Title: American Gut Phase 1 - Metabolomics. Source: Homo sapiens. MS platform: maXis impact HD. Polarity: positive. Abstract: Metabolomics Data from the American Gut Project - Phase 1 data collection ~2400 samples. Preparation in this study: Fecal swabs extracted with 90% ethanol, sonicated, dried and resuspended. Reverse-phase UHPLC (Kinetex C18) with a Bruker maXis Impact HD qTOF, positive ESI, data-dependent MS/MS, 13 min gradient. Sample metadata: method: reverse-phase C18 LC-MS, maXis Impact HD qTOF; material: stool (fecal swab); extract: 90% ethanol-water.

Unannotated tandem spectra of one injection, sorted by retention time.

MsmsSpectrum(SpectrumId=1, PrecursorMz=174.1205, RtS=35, mz=[77.006,87.041,89.057,92.903,104.009,118.918,122.018,128.947,141.904,144.980], int=[46,94,69,51,71,69,89,69,100,77])

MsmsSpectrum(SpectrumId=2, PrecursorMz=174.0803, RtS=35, mz=[111.042,112.072,174.083], int=[22,22,100])

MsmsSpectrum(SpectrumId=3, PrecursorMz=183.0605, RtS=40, mz=[85.105,97.967,113.963,128.937,131.973,136.945,141.958,143.997,145.939,148.040,149.987,159.811,159.967,183.062], int=[7,10,16,6,26,6,37,6,11,7,9,6,100,11])

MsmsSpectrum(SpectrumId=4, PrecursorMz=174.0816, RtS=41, mz=[87.044,149.960,172.008,174.081], int=[17,13,12,100])

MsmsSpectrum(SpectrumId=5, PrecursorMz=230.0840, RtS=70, mz=[111.078,117.072,125.004,149.942,158.961,185.024,219.261,230.084], int=[26,23,27,31,28,100,24,20])

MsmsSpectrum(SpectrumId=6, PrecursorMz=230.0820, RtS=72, mz=[84.955,125.001,126.999,143.963,185.024,186.030,230.084], int=[21,24,19,16,100,18,18])

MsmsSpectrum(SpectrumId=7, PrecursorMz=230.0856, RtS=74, mz=[90.945,107.062,113.958,119.117,125.012,166.045,185.026,186.013,187.952,190.963,204.083,211.127,213.929,230.082], int=[12,11,10,12,16,12,100,13,12,14,11,14,11,12])

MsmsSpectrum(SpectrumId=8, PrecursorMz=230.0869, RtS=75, mz=[125.011,125.912,130.999,139.019,157.971,164.970,174.902,176.971,185.025,207.948], int=[30,13,11,14,19,11,11,12,100,10])

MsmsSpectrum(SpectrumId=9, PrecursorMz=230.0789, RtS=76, mz=[84.952,100.993,125.006,141.950,167.057,185.024,219.019,230.082], int=[15,11,32,11,13,100,11,9])

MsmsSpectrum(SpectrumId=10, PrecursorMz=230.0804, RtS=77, mz=[113.964,125.005,145.924,161.016,185.027,187.122,187.961], int=[8,59,10,11,100,12,10])

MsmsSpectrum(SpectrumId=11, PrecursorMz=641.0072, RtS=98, mz=[120.999,288.926,316.876,408.883,410.861,498.995,522.013,562.003,574.188,578.873,582.018,602.028,611.331,641.006], int=[18,20,26,20,16,19,21,20,32,19,25,42,17,100])

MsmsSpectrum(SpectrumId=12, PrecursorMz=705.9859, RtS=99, mz=[84.077,141.054,278.988,303.976,343.838,460.714,496.954,520.737,602.026,643.906,644.006,645.016,662.014,705.975], int=[8,5,8,5,9,6,7,7,6,6,100,14,5,18])

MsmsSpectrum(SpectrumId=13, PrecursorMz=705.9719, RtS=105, mz=[374.099,396.901,399.038,477.898,602.018,614.838,617.996,625.843,644.007,645.017,647.019,648.295,649.891,652.845], int=[12,8,7,9,14,7,8,7,100,11,8,9,8,8])

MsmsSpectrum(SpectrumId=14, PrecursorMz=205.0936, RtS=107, mz=[84.958,95.050,115.055,119.078,142.062,146.063,176.023,188.069,189.074,190.079,205.094], int=[6,7,7,10,6,14,8,100,11,6,20])

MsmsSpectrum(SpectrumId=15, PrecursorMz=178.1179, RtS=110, mz=[119.048,136.926,156.198,178.120], int=[31,6,8,100])

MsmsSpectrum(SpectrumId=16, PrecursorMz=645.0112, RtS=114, mz=[168.001,193.953,247.941,277.079,339.793,341.059,520.799,525.891,557.871,581.993,602.034,640.013,642.494,645.017], int=[17,13,19,22,28,20,29,19,13,13,17,13,18,100])

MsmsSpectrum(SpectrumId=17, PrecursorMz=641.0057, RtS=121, mz=[100.965,243.939,309.958,324.020,346.989,413.994,446.921,499.128,508.187,528.727,540.020,575.503,602.037,641.001], int=[43,37,45,49,39,47,41,57,71,43,71,45,100,82])

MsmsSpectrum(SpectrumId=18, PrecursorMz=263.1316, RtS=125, mz=[117.089,153.018,196.941,199.133,202.873,227.029,239.030,261.128,263.135], int=[8,7,7,6,10,10,6,100,37])

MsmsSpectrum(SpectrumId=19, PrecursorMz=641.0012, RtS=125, mz=[80.946,173.966,182.964,272.936,285.942,334.046,362.216,398.960,416.969,602.015,604.033,622.268,624.172,641.010], int=[22,32,31,23,24,38,23,28,46,36,34,25,22,100])

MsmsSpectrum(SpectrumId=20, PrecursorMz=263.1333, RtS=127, mz=[99.982,125.092,135.045,138.984,173.010,238.967,240.908,258.026,261.129,263.130], int=[8,5,9,8,6,8,9,8,100,24])

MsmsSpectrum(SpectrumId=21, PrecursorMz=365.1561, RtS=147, mz=[89.051,121.098,133.076,233.013,234.996,254.914,271.049,302.160,331.095,342.109,343.657,357.216,363.165,365.157], int=[7,5,5,7,6,5,5,6,5,8,11,9,33,100])

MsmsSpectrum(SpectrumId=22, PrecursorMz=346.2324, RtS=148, mz=[89.059,90.063,133.084,177.111,221.138,283.174,327.200,328.204,329.204,344.229], int=[61,4,43,19,6,5,100,29,5,6])

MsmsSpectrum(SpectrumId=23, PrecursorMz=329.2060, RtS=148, mz=[89.059,90.061,133.084,134.097,177.109,221.136,239.157,327.199], int=[100,11,92,4,42,6,10,90])

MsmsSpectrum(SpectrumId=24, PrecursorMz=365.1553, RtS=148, mz=[305.159,363.160,365.155], int=[8,100,31])

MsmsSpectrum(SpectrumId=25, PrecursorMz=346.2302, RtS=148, mz=[89.059,133.085,177.110,327.200,328.204,344.228], int=[37,47,14,100,29,8])

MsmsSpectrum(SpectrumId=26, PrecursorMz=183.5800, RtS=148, mz=[113.964,126.957,136.995,139.051,141.959,142.997,148.058,159.964,161.065,162.074,163.026,173.043,179.002], int=[35,35,32,72,23,32,100,33,72,58,49,25,46])

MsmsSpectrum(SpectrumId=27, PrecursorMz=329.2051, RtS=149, mz=[89.058,90.061,107.069,133.084,134.086,177.109,221.136,239.145,283.171,327.200], int=[100,5,5,87,8,30,6,8,10,90])

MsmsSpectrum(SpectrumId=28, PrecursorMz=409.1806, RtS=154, mz=[123.113,174.079,201.049,204.098,222.075,259.006,299.060,307.017,329.043,356.970,376.829,377.045,407.179,409.183], int=[7,7,5,7,7,6,6,9,6,8,6,6,6,100])

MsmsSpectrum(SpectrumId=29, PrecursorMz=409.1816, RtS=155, mz=[108.044,111.968,135.084,151.145,256.195,263.137,275.076,288.176,349.180,398.685,407.186,409.183], int=[3,2,2,3,2,3,2,3,6,3,51,100])

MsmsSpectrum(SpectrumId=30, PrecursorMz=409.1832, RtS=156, mz=[349.184,407.187,409.181], int=[11,100,26])

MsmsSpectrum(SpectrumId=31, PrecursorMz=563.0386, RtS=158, mz=[293.011,294.013,295.009,311.023], int=[100,19,11,5])

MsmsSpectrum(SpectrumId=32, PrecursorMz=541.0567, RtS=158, mz=[156.011,157.012,271.030,272.033,273.027,274.029], int=[49,6,100,14,7,5])

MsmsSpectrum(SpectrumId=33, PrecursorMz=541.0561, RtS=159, mz=[156.009,157.014,271.029,272.032,273.025], int=[35,10,100,7,22])

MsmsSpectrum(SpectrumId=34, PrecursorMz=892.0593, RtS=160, mz=[156.011,205.916,271.029,272.032,273.001,351.959,357.106,365.312,477.983,539.993,558.020,622.030,623.035,624.038], int=[28,5,53,8,6,5,5,4,9,9,5,100,14,8])

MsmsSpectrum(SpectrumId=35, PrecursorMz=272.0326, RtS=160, mz=[92.047,108.043,116.026,156.010,157.011,272.031], int=[10,15,5,100,6,4])

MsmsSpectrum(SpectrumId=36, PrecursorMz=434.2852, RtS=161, mz=[89.059,133.084,177.111,221.138,415.253,416.257,417.259,432.279], int=[32,40,23,5,100,24,6,32])

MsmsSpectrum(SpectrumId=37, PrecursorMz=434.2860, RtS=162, mz=[89.059,133.084,177.111,221.138,415.253,416.257,417.260,432.280], int=[24,31,20,6,100,26,6,32])

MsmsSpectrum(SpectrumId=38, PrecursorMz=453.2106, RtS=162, mz=[393.148,393.208,451.213,453.208], int=[4,23,100,55])

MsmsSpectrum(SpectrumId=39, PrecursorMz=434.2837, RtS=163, mz=[89.059,133.085,177.112,221.140,415.253,416.256,417.260,432.279], int=[32,38,15,5,100,22,4,28])

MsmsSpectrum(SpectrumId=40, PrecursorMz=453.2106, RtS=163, mz=[393.208,451.215,453.213], int=[13,100,16])

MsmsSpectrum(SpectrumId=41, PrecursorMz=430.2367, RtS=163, mz=[89.058,103.037,133.084,175.096,177.112,221.134,415.253,416.258], int=[39,7,41,5,21,8,100,11])

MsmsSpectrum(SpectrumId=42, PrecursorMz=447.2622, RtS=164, mz=[87.043,89.058,103.037,131.069,133.083,177.112,191.088,207.118,221.141,279.142,383.225,393.211,429.233,430.236], int=[10,26,41,13,23,15,6,7,5,6,7,14,100,25])

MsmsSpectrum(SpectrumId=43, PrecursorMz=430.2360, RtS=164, mz=[87.044,89.060,103.037,133.085,175.096,177.110,221.136,265.166,309.189,371.229,415.252,416.253], int=[4,37,13,46,5,16,11,7,7,6,100,16])

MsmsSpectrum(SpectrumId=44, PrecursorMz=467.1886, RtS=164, mz=[166.108,178.908,193.035,207.056,233.060,233.997,253.108,341.246,349.196,407.195,408.206,465.192,465.304,467.183], int=[7,6,8,6,13,8,8,8,8,17,7,100,15,43])

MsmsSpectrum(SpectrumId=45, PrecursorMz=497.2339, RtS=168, mz=[110.976,185.080,207.062,269.140,272.010,281.993,406.068,437.232,438.237,454.759,493.498,495.088,495.239,497.233], int=[5,5,4,4,4,5,5,16,5,4,4,5,62,100])

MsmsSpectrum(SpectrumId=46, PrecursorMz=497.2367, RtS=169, mz=[437.235,495.189,495.240,497.241], int=[10,4,100,26])

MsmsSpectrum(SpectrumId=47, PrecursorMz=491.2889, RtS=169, mz=[87.042,89.057,103.038,121.084,133.085,147.064,177.101,237.888,297.224,323.169,437.235,473.261,474.249,491.283], int=[24,32,67,13,46,19,8,9,9,12,41,100,21,23])

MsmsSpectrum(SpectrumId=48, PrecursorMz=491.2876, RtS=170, mz=[89.058,103.037,133.085,147.062,177.111,191.092,279.137,323.175,427.253,437.230,455.251,473.258,474.260,475.270], int=[13,34,43,7,8,14,7,7,10,13,9,100,22,7])

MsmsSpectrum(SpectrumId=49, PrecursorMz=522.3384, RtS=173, mz=[87.043,89.058,133.084,177.110,221.137,503.304,504.309,505.309,520.332,522.342], int=[5,45,47,21,5,100,24,7,80,4])

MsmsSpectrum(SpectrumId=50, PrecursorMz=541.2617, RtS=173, mz=[81.030,133.095,226.940,259.081,323.113,335.085,371.869,410.980,426.153,436.089,460.953,463.054,524.221,541.260], int=[6,5,5,5,5,4,5,4,5,4,8,4,5,100])

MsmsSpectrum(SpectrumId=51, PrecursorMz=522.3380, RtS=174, mz=[89.058,133.085,177.111,221.137,459.280,503.306,504.310,505.312,520.333,522.337], int=[33,36,18,7,4,100,23,5,99,5])

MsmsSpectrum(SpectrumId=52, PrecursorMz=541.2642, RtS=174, mz=[367.188,481.261,539.265,541.262], int=[4,19,100,98])

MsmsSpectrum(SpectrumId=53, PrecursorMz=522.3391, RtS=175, mz=[89.059,133.085,177.113,221.137,265.162,459.278,503.251,503.306,504.308,505.314,520.331], int=[57,61,21,7,5,4,4,100,25,5,99])

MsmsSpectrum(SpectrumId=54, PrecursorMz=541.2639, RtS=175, mz=[481.259,539.267,541.265], int=[9,100,23])

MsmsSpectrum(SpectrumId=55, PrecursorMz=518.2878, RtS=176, mz=[87.043,89.058,103.038,133.085,134.088,175.093,177.110,221.138,235.117,279.139,283.172,327.198,503.306,504.309], int=[4,34,35,63,9,8,21,8,10,5,11,7,100,10])

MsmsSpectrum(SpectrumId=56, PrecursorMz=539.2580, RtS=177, mz=[157.096,182.954,242.871,255.228,318.848,350.880,374.978,386.922,394.988,399.096,422.818,481.260,503.041,536.325], int=[31,20,27,23,33,21,20,21,20,32,21,100,22,42])

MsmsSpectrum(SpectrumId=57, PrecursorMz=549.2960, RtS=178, mz=[89.058,90.064,131.069,133.085,134.087,177.111,178.114,221.139,265.137,265.165,295.172,327.195,531.262,547.328], int=[100,6,16,99,6,59,7,20,6,6,6,6,5,77])

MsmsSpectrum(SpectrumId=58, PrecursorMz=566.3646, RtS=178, mz=[89.059,133.085,177.111,547.332,548.334,549.334,564.359,566.364], int=[27,24,11,60,17,4,100,6])

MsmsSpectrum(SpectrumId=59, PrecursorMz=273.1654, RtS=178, mz=[133.084,146.993,147.081,177.112,181.138,214.912,230.124,273.164], int=[15,5,6,8,9,8,9,100])

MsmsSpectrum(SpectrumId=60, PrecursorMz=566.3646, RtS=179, mz=[89.058,133.085,177.111,547.334,548.335,564.359,566.363], int=[21,27,15,63,20,100,7])

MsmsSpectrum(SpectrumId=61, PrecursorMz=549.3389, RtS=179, mz=[87.044,89.058,131.069,133.084,134.089,177.111,221.136,265.163,283.173,309.191,459.280,503.302,547.331,549.345], int=[8,79,11,85,5,47,18,14,5,8,7,8,100,5])

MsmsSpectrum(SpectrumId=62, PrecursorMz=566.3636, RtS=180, mz=[89.058,133.085,177.110,547.332,548.335,549.339,564.358,566.367], int=[36,40,10,71,16,6,100,6])

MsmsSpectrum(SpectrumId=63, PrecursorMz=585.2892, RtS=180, mz=[525.290,526.296,583.292,585.294], int=[10,7,100,22])

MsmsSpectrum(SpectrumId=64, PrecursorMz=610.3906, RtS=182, mz=[89.059,133.085,177.109,591.360,592.358,608.385,610.388], int=[27,29,8,41,13,100,6])

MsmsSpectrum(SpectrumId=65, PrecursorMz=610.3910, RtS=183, mz=[89.059,133.085,177.111,591.359,592.362,608.384,610.388], int=[24,23,9,45,11,100,7])

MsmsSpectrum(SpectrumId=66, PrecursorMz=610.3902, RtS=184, mz=[89.059,133.085,177.109,591.360,592.362,608.385,610.388], int=[21,21,8,40,13,100,5])

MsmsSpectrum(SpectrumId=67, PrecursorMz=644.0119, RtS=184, mz=[80.948,212.021,273.140,321.101,365.773,366.804,425.037,425.223,431.021,525.242,601.914,602.018,640.989,644.006], int=[8,8,11,8,8,10,11,9,8,8,9,10,16,100])

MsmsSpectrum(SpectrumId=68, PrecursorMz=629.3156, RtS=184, mz=[569.319,627.319,629.313], int=[11,100,26])

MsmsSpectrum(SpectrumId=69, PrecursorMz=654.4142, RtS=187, mz=[89.058,133.084,177.109,221.137,635.387,636.392,652.411,654.420], int=[28,35,10,4,38,8,100,9])

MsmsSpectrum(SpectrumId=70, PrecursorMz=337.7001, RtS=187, mz=[87.045,89.059,133.085,144.077,166.089,177.108,178.113,207.053,210.115,218.100,251.074,315.153,320.291,329.186], int=[15,94,91,100,35,36,22,41,39,19,28,15,16,64])

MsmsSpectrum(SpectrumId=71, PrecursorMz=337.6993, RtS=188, mz=[89.058,119.051,133.087,144.079,163.025,166.090,174.076,188.111,207.054,233.071,234.081,240.097,251.076,329.693], int=[76,42,99,100,42,70,54,61,62,42,50,46,95,59])

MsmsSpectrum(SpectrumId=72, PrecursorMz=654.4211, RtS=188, mz=[89.059,133.084,177.110,635.386,636.390,652.413,654.418], int=[27,42,11,29,7,100,6])

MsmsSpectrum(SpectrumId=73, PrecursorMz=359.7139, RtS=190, mz=[89.058,133.085,144.077,166.091,177.108,188.100,199.133,207.054,232.130,251.081,259.085,265.160,315.032,351.200], int=[100,43,72,37,32,53,18,21,28,28,16,22,17,31])

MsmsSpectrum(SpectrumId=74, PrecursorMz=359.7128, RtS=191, mz=[89.059,133.084,134.084,144.075,166.088,177.110,188.103,210.114,254.142,277.096,340.709,341.213,351.199,351.706], int=[100,50,10,46,19,21,42,49,9,10,9,17,47,28])

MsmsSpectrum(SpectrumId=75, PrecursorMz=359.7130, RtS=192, mz=[89.058,131.080,133.085,144.077,166.088,177.114,188.104,210.116,232.133,277.096,308.695,349.224,351.202,351.703], int=[100,24,37,56,26,36,71,46,30,15,14,19,51,17])

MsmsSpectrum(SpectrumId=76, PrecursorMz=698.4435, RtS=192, mz=[89.058,133.085,177.110,219.121,679.409,680.416,696.440,698.438], int=[43,30,16,5,29,7,100,11])

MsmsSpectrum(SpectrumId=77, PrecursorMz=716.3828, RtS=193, mz=[129.100,183.073,196.117,259.055,263.078,371.030,391.009,433.201,472.016,569.713,621.168,622.040,657.371,658.367], int=[20,16,19,19,23,20,17,15,14,16,14,14,100,22])

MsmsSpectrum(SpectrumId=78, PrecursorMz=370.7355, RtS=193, mz=[89.058,111.070,133.084,144.074,155.074,155.098,177.110,188.104,199.122,221.137,283.171,362.228,369.089,369.182], int=[100,23,93,24,17,40,62,22,28,60,15,33,17,50])

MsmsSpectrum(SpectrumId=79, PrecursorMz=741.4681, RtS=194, mz=[89.058,133.086,177.111,221.146,309.185,409.085,481.061,488.152,538.630,692.811,723.438,724.424,725.425,741.472], int=[97,77,86,17,18,15,15,13,12,11,73,18,15,100])

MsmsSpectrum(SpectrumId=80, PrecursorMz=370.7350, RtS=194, mz=[87.044,89.058,124.077,133.084,134.090,144.076,155.099,177.111,199.129,221.136,243.148,265.170,328.991,362.222], int=[10,78,11,100,11,10,26,93,10,24,15,11,10,21])

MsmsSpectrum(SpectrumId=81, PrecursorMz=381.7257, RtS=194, mz=[89.059,133.083,144.078,166.087,177.111,210.119,221.137,232.127,276.153,277.091,283.175,359.075,373.210,373.719], int=[100,52,28,27,36,26,14,25,14,12,12,13,51,17])

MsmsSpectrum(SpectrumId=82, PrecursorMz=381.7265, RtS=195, mz=[89.057,103.035,133.085,166.089,177.113,188.102,232.129,254.143,265.163,277.096,362.220,362.724,373.212,373.711], int=[87,13,100,57,38,48,56,16,20,12,25,14,70,21])

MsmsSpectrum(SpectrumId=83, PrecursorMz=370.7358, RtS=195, mz=[80.054,89.059,133.086,142.091,154.994,177.110,178.112,188.101,200.129,221.139,243.153,336.943,348.994,353.224], int=[20,100,66,9,10,75,18,21,10,16,25,11,13,11])

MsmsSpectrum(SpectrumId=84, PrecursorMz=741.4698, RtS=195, mz=[89.058,133.083,147.066,177.113,221.132,281.065,330.257,486.299,488.015,495.207,621.726,682.212,723.423,741.469], int=[100,81,11,41,20,9,15,10,12,9,10,13,24,82])

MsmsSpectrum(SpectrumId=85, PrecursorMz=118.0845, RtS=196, mz=[115.054,118.085], int=[4,100])

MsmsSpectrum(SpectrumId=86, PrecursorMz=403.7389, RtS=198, mz=[89.058,133.085,144.075,166.090,177.110,188.102,199.122,210.114,221.134,232.127,254.139,384.239,395.227,395.728], int=[100,55,18,23,19,26,17,31,9,17,29,11,42,8])

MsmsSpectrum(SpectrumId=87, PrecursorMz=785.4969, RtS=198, mz=[89.058,133.085,134.087,163.042,177.112,310.190,384.184,461.225,546.736,701.292,767.467,767.721,781.895,785.507], int=[89,100,17,16,65,17,17,22,16,17,18,17,17,95])

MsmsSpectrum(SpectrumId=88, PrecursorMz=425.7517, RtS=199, mz=[89.059,133.084,134.090,155.098,166.092,177.113,188.103,210.114,221.137,232.127,249.128,276.154,417.239,418.243], int=[93,100,27,38,29,38,47,35,29,30,21,22,38,36])

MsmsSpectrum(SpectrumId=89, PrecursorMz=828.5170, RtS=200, mz=[89.060,133.086,134.085,177.114,178.127,272.936,371.026,407.114,500.609,746.963,767.274,811.479,812.489,828.525], int=[27,31,12,25,14,10,10,11,10,13,12,12,14,100])

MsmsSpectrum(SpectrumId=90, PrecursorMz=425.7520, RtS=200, mz=[89.058,133.085,166.088,177.081,177.112,178.120,199.126,210.120,221.140,239.149,277.998,406.757,415.263,417.240], int=[100,77,33,11,25,13,22,13,23,17,10,30,16,34])

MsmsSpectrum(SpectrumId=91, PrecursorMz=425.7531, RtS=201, mz=[89.058,133.085,144.075,166.092,177.111,188.102,210.116,221.129,232.129,254.142,406.248,414.751,417.239,417.746], int=[92,100,37,30,39,36,22,22,28,20,36,18,58,17])
